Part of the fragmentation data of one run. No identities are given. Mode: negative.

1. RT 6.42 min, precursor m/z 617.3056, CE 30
#Mass	intensity
617.308	999
599.278	8
471.194	5

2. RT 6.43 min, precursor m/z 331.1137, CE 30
#Mass	intensity
197.088	999
180.092	819
195.079	710
192.085	563
135.095	473
163.087	390
153.107	377
145.062	367
123.096	338
163.098	260
109.040	212

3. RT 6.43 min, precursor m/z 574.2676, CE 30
#Mass	intensity
574.282	999
574.375	381
574.226	95
574.323	95

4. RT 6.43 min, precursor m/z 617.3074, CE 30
#Mass	intensity
617.308	999
471.197	18
303.151	7
343.149	7
131.042	7
555.271	6

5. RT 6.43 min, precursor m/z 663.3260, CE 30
#Mass	intensity
663.323	999
118.052	79
619.332	60
618.243	60
528.248	56

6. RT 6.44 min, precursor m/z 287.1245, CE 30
#Mass	intensity
201.028	999

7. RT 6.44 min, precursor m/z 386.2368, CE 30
#Mass	intensity
145.094	999
87.065	516
61.990	261
127.052	249

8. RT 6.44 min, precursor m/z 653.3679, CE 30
#Mass	intensity
626.349	999
617.301	117

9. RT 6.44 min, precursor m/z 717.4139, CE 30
#Mass	intensity
673.381	999
145.064	619

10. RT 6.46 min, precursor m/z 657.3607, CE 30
#Mass	intensity
657.356	999
627.344	61
582.220	54
613.348	48
315.199	24
639.340	23

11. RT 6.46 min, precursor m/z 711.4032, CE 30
#Mass	intensity
711.411	999
681.391	110
667.386	99
693.295	37
681.442	27
681.409	26

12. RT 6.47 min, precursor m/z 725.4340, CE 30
#Mass	intensity
725.432	999
698.421	186
654.393	101
698.397	43
681.438	21
681.382	16
681.410	16
698.461	11

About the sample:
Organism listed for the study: Galaxea fascicularis, Clavularia inflata
Acquired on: ABI Sciex 6600 TripleTOF
Sample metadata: method: HILIC, negative mode; material: whole coral holobiont; time: 72 h; treatment: control (27 °C); chromatography: HILIC; ACQUITY UPLC BEH Amide (100 x 2.1mm,1.7um)
Title: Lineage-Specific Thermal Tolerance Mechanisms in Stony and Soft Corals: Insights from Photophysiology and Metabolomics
